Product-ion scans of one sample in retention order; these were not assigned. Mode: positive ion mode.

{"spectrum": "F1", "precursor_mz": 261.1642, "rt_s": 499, "masses": [146.0601, 147.0318, 147.0723, 149.0522, 162.0529, 174.0571, 175.0646, 176.0654, 188.0720, 202.0821], "heights": [77, 64, 45, 61, 58, 146, 1000, 85, 271, 127]}

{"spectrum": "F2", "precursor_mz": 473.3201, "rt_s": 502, "masses": [98.9845, 153.1120, 161.0979, 228.0108, 229.0993, 233.1357, 233.1767, 239.1158, 249.0656, 299.1846, 303.1071, 305.1336, 306.1400, 351.3107, 361.1945, 362.1927, 388.0713, 417.2520, 417.9485, 418.2567, 420.1007, 455.0666, 470.3517, 471.0503, 471.3321, 473.3151], "heights": [127, 66, 52, 63, 69, 75, 95, 144, 248, 46, 78, 597, 58, 46, 527, 291, 63, 738, 52, 86, 52, 78, 78, 72, 444, 1000]}

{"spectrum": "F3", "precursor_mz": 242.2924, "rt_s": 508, "masses": [85.1000, 99.1183, 111.0843, 159.0673, 167.0654, 226.1812, 240.1631], "heights": [1000, 413, 360, 307, 213, 320, 213]}

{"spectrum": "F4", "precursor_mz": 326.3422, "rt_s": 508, "masses": [131.0811, 177.1050, 195.1102, 227.1050, 239.1447, 247.0402, 271.1911, 283.1766, 284.2986, 285.2843, 309.2337, 310.2994, 326.3446], "heights": [25, 28, 24, 32, 25, 33, 28, 21, 111, 43, 46, 25, 1000]}

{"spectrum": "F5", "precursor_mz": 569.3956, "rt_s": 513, "masses": [99.0801, 117.0898, 132.0992, 157.1221, 172.0760, 175.1308, 200.1199, 209.0662, 214.1579, 215.1472, 221.1355, 232.0652, 284.2914, 287.2622, 293.9680, 311.3083, 313.0684, 371.3338, 386.7231, 393.2158, 449.1130, 524.2940, 566.3703, 566.5694, 567.1850, 567.2698, 567.4139, 569.4033], "heights": [59, 120, 66, 47, 49, 78, 49, 71, 83, 86, 69, 88, 54, 49, 64, 96, 64, 71, 49, 71, 49, 69, 49, 113, 49, 64, 76, 1000]}

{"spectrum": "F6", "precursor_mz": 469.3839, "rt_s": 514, "masses": [83.0814, 89.0613, 152.0071, 154.0077, 171.0117, 187.0315, 211.1177, 236.2376, 258.0507, 268.2237, 269.1108, 273.0504, 326.1920, 342.0747, 361.4053, 384.7390, 385.1254, 460.3577, 466.4483, 466.5338, 467.1465, 467.3068, 467.3374, 467.3748, 467.5290, 467.8161, 469.3830], "heights": [84, 59, 59, 59, 69, 100, 81, 75, 252, 90, 87, 69, 78, 69, 59, 69, 115, 90, 100, 137, 265, 140, 72, 59, 72, 87, 1000]}

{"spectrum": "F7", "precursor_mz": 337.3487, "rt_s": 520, "masses": [81.0703, 82.0655, 83.0882, 85.0665, 88.0746, 95.0843, 97.1033, 99.0789, 121.1012, 123.1140, 135.1151, 140.9569, 160.0730, 184.1725, 218.9022, 262.0534, 264.9735, 267.2613, 278.0991, 294.7279, 298.3087, 304.3115, 319.2889, 321.3191, 322.3102, 335.1596, 335.2830, 337.3495], "heights": [384, 349, 349, 419, 244, 395, 302, 419, 651, 488, 360, 314, 337, 198, 372, 256, 244, 291, 209, 349, 198, 244, 302, 582, 337, 209, 326, 1000]}

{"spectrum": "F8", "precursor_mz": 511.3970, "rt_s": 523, "masses": [95.0874, 98.9868, 165.0910, 167.0900, 169.0352, 178.0794, 190.9038, 231.1187, 247.1583, 254.2449, 258.1373, 270.1348, 282.2772, 331.2132, 365.2238, 380.3359, 395.2137, 409.3048, 431.3427, 433.0602, 438.1936, 494.4921, 508.3367, 509.2990, 509.4481, 509.4961, 509.8412, 511.4018], "heights": [75, 127, 96, 103, 79, 106, 82, 89, 82, 130, 106, 75, 72, 110, 110, 82, 116, 79, 86, 82, 65, 75, 65, 75, 65, 127, 65, 1000]}

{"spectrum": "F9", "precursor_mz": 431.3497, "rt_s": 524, "masses": [98.9845, 111.1174, 113.1369, 127.1494, 137.0419, 137.1340, 151.0774, 165.0694, 165.0930, 167.0638, 170.9713, 187.1142, 194.9916, 197.0142, 205.1217, 208.1051, 213.0035, 214.9786, 229.0034, 277.1866, 305.2168, 351.1770, 415.2597, 429.0786, 429.2742, 429.3160, 429.3639, 431.3482], "heights": [1000, 70, 73, 96, 73, 68, 90, 87, 141, 183, 85, 76, 93, 62, 65, 70, 70, 79, 113, 70, 130, 85, 93, 70, 99, 217, 158, 688]}

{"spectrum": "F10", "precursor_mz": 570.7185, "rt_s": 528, "masses": [85.1034, 89.0609, 117.1068, 121.0619, 157.1215, 162.9043, 184.1306, 193.0744, 209.1315, 248.1636, 284.2899, 291.2153, 302.2033, 312.2963, 317.8666, 339.0769, 371.3929, 505.3275, 531.4349, 545.6298, 550.3427, 568.5688, 570.7198], "heights": [100, 109, 177, 109, 91, 91, 109, 109, 150, 218, 209, 145, 109, 109, 91, 95, 82, 145, 132, 218, 159, 150, 1000]}

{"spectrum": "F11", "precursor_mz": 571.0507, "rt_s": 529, "masses": [94.0646, 95.0612, 168.1350, 175.1570, 176.1304, 193.1375, 203.0241, 211.0469, 215.1414, 247.8265, 253.2076, 254.7194, 273.0288, 291.2184, 292.2469, 300.2889, 313.1910, 332.2722, 370.3142, 431.3536, 509.3967, 531.2597, 555.4141, 567.4112, 567.9026, 568.3627, 568.5524, 571.0517], "heights": [60, 39, 101, 46, 51, 78, 48, 41, 67, 67, 69, 41, 39, 87, 46, 53, 60, 60, 55, 44, 57, 85, 44, 44, 41, 57, 62, 1000]}

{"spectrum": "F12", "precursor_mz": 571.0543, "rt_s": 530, "masses": [87.0408, 89.0590, 98.9210, 115.0797, 138.1105, 165.1636, 166.0984, 186.1266, 211.0436, 212.0371, 215.1424, 215.1570, 217.0955, 267.1777, 283.2728, 330.3374, 331.2798, 349.1944, 404.1082, 426.9761, 470.4212, 525.2724, 545.8232, 556.3079, 565.3781, 569.3272, 569.4393, 571.0548], "heights": [85, 97, 122, 88, 91, 82, 85, 82, 78, 75, 157, 154, 88, 113, 72, 75, 94, 163, 107, 85, 103, 82, 75, 75, 103, 132, 75, 1000]}

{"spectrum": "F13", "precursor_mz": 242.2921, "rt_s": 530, "masses": [85.0992, 99.0852, 185.0675, 207.0883], "heights": [1000, 413, 302, 429]}

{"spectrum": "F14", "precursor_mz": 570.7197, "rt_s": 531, "masses": [81.0334, 117.0979, 142.1253, 146.1153, 152.0045, 175.0605, 175.1280, 205.0159, 222.1552, 244.1501, 248.1590, 248.2283, 342.7787, 365.9774, 371.1594, 371.2255, 424.7300, 465.2831, 529.2565, 565.3367, 567.8498, 568.3989, 568.4574, 568.5694, 570.7166], "heights": [55, 95, 62, 115, 57, 75, 60, 75, 75, 72, 82, 70, 75, 75, 55, 57, 62, 57, 62, 60, 55, 92, 102, 199, 1000]}

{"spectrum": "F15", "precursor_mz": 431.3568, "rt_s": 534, "masses": [92.9874, 98.9832, 99.0808, 119.0877, 149.0590, 150.0304, 151.0719, 161.0652, 164.9897, 165.0888, 167.0703, 195.1061, 203.1082, 205.1175, 225.0963, 233.1723, 243.1196, 284.8093, 373.3229, 413.2404, 428.3064, 429.1945, 429.3118, 429.3728, 431.3522], "heights": [64, 1000, 44, 73, 51, 73, 49, 46, 64, 102, 179, 58, 62, 42, 69, 49, 80, 58, 44, 49, 49, 64, 199, 69, 418]}

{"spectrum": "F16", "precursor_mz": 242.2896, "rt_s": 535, "masses": [85.1027, 86.0982, 99.1148, 127.0516, 197.0926, 206.0390, 223.9866, 224.0947, 226.0493], "heights": [1000, 600, 711, 644, 422, 511, 378, 378, 489]}

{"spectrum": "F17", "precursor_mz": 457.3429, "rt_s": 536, "masses": [83.0838, 87.0444, 171.0373, 185.1400, 188.0350, 188.9080, 189.0885, 191.1098, 272.1734, 285.8274, 287.1005, 371.1821, 428.4132, 437.3687, 437.4265, 454.3273, 457.3400], "heights": [47, 33, 41, 45, 56, 33, 243, 56, 80, 68, 33, 58, 33, 56, 51, 39, 1000]}

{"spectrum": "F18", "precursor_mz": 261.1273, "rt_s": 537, "masses": [146.0597, 147.0665, 148.0492, 158.0566, 163.0013, 175.0636, 176.0655, 177.0475, 178.0726, 188.0688, 189.0732, 233.1779, 259.1131, 261.1302], "heights": [172, 43, 63, 56, 41, 1000, 293, 68, 50, 393, 45, 43, 54, 668]}

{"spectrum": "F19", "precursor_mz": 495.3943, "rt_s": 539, "masses": [98.9844, 99.0823, 115.0789, 116.9954, 128.0534, 132.0942, 153.0025, 245.1167, 267.1722, 276.1260, 283.1823, 285.1823, 289.1584, 349.1046, 422.3261, 435.3572, 436.3631, 455.3140, 457.3403, 458.3500, 475.3900, 493.5482], "heights": [1000, 69, 69, 60, 50, 66, 50, 44, 190, 43, 82, 46, 43, 53, 57, 206, 98, 41, 256, 44, 50, 64]}

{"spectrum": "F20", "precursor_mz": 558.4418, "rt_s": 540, "masses": [87.0437, 123.0939, 124.0861, 125.0915, 126.0625, 140.0813, 175.1363, 203.1267, 208.9129, 215.1399, 235.1868, 291.1078, 297.2544, 312.2939, 319.9222, 340.1597, 342.7744, 432.5039, 437.3630, 457.2736, 515.3228, 540.0963, 555.4205, 556.5522], "heights": [57, 66, 1000, 91, 55, 45, 41, 57, 75, 55, 82, 59, 50, 48, 70, 66, 57, 41, 41, 43, 48, 59, 52, 48]}

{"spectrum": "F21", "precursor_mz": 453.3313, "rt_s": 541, "masses": [98.9813, 162.9921, 173.9885, 187.0365, 188.0350, 189.0401, 189.0915, 195.1039, 211.0440, 245.0921, 267.1585, 283.2357, 284.7892, 286.9940, 324.0541, 340.1614, 347.1574, 428.0213], "heights": [602, 167, 147, 1000, 135, 186, 474, 122, 160, 135, 179, 103, 128, 128, 141, 141, 115, 154]}

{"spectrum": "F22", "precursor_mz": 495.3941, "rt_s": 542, "masses": [90.9799, 98.9844, 116.9923, 140.0129, 267.1754, 268.1719, 435.2468, 435.3565, 436.3739, 453.3479, 454.3443, 457.3440], "heights": [60, 1000, 74, 47, 168, 70, 46, 216, 50, 71, 92, 126]}

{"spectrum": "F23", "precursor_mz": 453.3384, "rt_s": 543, "masses": [98.9859, 111.1193, 116.9939, 166.1256, 187.0370, 188.0392, 188.1156, 191.1033, 195.0292, 232.9137, 267.1748, 284.1507, 285.8105, 322.1796, 329.1837, 331.1815, 363.1707, 392.1526, 395.2665, 451.1603, 451.2233, 451.3799, 453.3338], "heights": [94, 88, 57, 65, 938, 79, 68, 48, 54, 76, 110, 65, 62, 68, 65, 91, 68, 62, 59, 48, 57, 82, 1000]}

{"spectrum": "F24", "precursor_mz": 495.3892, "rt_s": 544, "masses": [98.9844, 116.9948, 267.1357, 267.1716, 435.3617, 436.3561, 453.3426, 457.3389, 493.4445, 493.5450], "heights": [1000, 141, 71, 287, 329, 46, 102, 219, 77, 100]}

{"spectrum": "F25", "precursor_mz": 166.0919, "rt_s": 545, "masses": [84.0443, 124.0872, 125.0732, 126.0697], "heights": [95, 1000, 94, 50]}

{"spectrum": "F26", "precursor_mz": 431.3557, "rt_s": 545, "masses": [90.9766, 98.9846, 116.9947, 165.0926, 167.0719, 189.0940, 207.0970, 221.1238, 429.3447, 431.3568], "heights": [51, 1000, 93, 75, 121, 64, 70, 54, 61, 464]}

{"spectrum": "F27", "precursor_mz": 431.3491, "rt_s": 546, "masses": [98.9840, 137.0542, 151.0778, 165.0900, 166.0981, 167.0690, 191.0689, 221.1112, 429.2876, 429.3775], "heights": [1000, 53, 82, 49, 45, 129, 63, 62, 93, 73]}

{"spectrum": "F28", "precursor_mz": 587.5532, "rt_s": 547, "masses": [80.9517, 110.0655, 114.1343, 117.0917, 125.0850, 146.1173, 175.1346, 176.1381, 188.0979, 193.0778, 228.9028, 233.1732, 247.1037, 273.1844, 286.8595, 289.0037, 291.2133, 306.3113, 389.2421, 429.2822, 474.2984, 529.3505, 558.0206, 565.9759, 584.4422, 585.6154, 586.0479, 587.5516], "heights": [59, 45, 57, 213, 43, 119, 100, 39, 43, 49, 39, 46, 43, 46, 80, 62, 43, 42, 42, 40, 68, 43, 59, 77, 49, 45, 51, 1000]}

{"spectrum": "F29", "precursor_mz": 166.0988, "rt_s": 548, "masses": [83.0591, 84.0457, 85.0412, 124.0875, 125.0746, 125.0882, 151.0105, 166.0973], "heights": [60, 43, 31, 684, 43, 41, 34, 1000]}

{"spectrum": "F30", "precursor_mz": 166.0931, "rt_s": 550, "masses": [84.0452, 124.0877, 125.0737, 148.0858], "heights": [104, 1000, 110, 54]}

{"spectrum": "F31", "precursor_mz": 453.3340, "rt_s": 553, "masses": [187.0369, 188.0404, 453.3330], "heights": [715, 57, 1000]}

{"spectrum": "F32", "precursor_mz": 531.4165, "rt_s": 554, "masses": [101.0710, 102.0677, 119.0883, 151.0096, 160.9734, 192.8957, 193.0749, 268.2618, 311.0082, 315.1134, 431.3561, 473.1672, 529.1667, 529.3203, 529.3788, 529.5118], "heights": [1000, 62, 42, 41, 45, 44, 45, 41, 45, 50, 55, 50, 58, 55, 95, 56]}

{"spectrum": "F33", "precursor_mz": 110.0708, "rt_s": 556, "masses": [81.0732, 110.0726], "heights": [56, 1000]}

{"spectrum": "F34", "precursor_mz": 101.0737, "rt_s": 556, "masses": [84.0472, 101.0711], "heights": [44, 1000]}

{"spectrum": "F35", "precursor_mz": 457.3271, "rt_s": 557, "masses": [82.9441, 118.0861, 121.0088, 155.0206, 167.0655, 187.0422, 188.0411, 189.9676, 237.9661, 249.1356, 263.0591, 307.1747, 400.3039, 441.2779, 449.3023, 454.5048, 455.2998, 455.3569], "heights": [310, 268, 451, 394, 310, 1000, 718, 324, 380, 282, 437, 310, 366, 268, 282, 225, 324, 775]}

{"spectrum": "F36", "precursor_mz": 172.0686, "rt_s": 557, "masses": [130.0228, 130.0611, 172.0720], "heights": [46, 1000, 273]}

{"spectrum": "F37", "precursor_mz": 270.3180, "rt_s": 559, "masses": [158.1617, 173.0881, 189.1093, 207.2146, 226.1334, 230.1373, 231.1233, 251.1690, 270.3177], "heights": [58, 39, 66, 27, 41, 97, 72, 49, 1000]}

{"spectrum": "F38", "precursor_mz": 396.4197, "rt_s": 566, "masses": [112.0505, 143.0829, 144.1381, 158.9574, 172.1729, 211.0391, 216.0044, 228.2022, 231.0972, 261.0783, 272.2126, 319.1611, 345.7145, 349.2477, 352.7992, 377.1259, 379.3173, 394.2095, 394.3214, 396.4246], "heights": [107, 85, 70, 58, 162, 70, 94, 73, 67, 67, 70, 64, 55, 82, 61, 91, 82, 113, 61, 1000]}

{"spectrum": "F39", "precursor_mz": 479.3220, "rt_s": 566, "masses": [98.9850, 228.9492, 240.9641, 267.1729, 291.9778, 365.1672, 420.2425, 422.1877, 435.3162, 436.3600, 442.9912, 473.6996, 476.5061, 477.2819, 479.3231], "heights": [823, 94, 55, 156, 55, 49, 70, 49, 58, 119, 79, 49, 67, 52, 1000]}

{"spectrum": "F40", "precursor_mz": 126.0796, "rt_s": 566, "masses": [84.0454, 85.0392, 109.0399, 124.0831], "heights": [970, 1000, 190, 380]}

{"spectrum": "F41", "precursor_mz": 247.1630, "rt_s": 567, "masses": [80.9479, 82.9448, 83.0622, 121.0753, 124.0865, 146.0528, 148.0848, 163.9146, 187.1183, 189.1154, 202.1328, 206.1087, 247.1641], "heights": [140, 47, 57, 74, 1000, 59, 201, 66, 44, 66, 64, 42, 123]}

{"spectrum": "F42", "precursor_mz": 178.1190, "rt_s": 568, "masses": [91.0540, 119.0475, 121.0344, 126.0678, 136.0877, 148.0816, 162.0687, 162.1007, 178.1225], "heights": [97, 70, 67, 61, 170, 94, 73, 85, 1000]}

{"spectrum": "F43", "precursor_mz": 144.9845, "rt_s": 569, "masses": [85.0406, 87.0181, 104.0456, 121.9653, 129.0267, 131.9543, 144.9828], "heights": [95, 83, 108, 1000, 113, 60, 226]}

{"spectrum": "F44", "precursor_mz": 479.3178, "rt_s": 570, "masses": [96.0856, 98.9843, 124.9379, 133.0866, 142.9361, 147.0164, 172.9824, 185.0986, 189.9605, 228.2366, 239.0757, 254.0615, 256.2618, 267.1704, 268.1701, 309.0280, 311.1298, 315.0043, 419.2374, 435.3490, 458.1969, 465.3505, 479.3229], "heights": [49, 320, 49, 55, 34, 43, 72, 40, 47, 34, 40, 49, 183, 55, 38, 32, 66, 34, 36, 43, 38, 38, 1000]}

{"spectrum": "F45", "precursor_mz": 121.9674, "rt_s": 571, "masses": [121.0684, 122.0709, 122.0977], "heights": [131, 1000, 766]}

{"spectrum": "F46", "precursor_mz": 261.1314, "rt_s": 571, "masses": [90.9751, 129.0715, 146.0599, 147.0676, 175.0619, 176.0706, 177.0648, 183.0665, 188.0691, 189.0702, 201.0752, 202.0870, 202.1287, 233.1762, 259.1579, 261.1331], "heights": [71, 41, 244, 63, 907, 222, 61, 44, 90, 44, 61, 51, 39, 46, 71, 1000]}

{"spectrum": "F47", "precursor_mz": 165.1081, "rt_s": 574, "masses": [84.0436, 124.0463, 124.0871, 124.1121, 125.0722, 136.0404, 137.0939, 147.0951, 148.0879, 149.0914], "heights": [81, 49, 1000, 43, 105, 50, 43, 43, 300, 66]}

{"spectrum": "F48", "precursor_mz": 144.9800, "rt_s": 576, "masses": [85.0394, 85.0735, 86.0401, 103.0514, 103.0721, 104.0444, 121.9263, 121.9658, 122.9657, 131.9614, 144.9825], "heights": [190, 44, 76, 44, 62, 131, 50, 1000, 41, 130, 171]}

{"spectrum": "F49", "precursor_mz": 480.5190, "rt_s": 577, "masses": [98.9852, 124.9346, 125.1331, 134.0891, 139.1514, 148.9373, 165.9194, 190.8901, 207.2069, 226.9571, 227.9544, 228.2670, 256.2669, 257.2659, 271.2614, 311.1366, 348.9587, 397.0238, 407.1956, 427.4263, 432.9227, 437.3517, 439.3156, 465.3846, 478.3175, 478.4015, 478.7766, 480.5124], "heights": [15, 17, 25, 16, 17, 17, 24, 14, 16, 32, 17, 25, 57, 24, 25, 31, 18, 17, 24, 21, 23, 15, 15, 31, 18, 19, 15, 1000]}

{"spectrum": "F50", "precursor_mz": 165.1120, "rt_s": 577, "masses": [83.0588, 124.0872, 125.0757, 147.0882, 148.0881, 165.1134], "heights": [53, 1000, 133, 46, 175, 253]}

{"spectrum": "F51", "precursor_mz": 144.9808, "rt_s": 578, "masses": [85.0408, 104.0452, 121.9664, 131.9604, 144.9820], "heights": [101, 251, 1000, 228, 255]}

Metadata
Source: Homo sapiens
Acquired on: maXis impact HD
Extract: 90% ethanol-water
Material: stool (fecal swab)
Method: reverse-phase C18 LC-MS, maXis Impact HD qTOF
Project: American Gut Phase 1 - Metabolomics
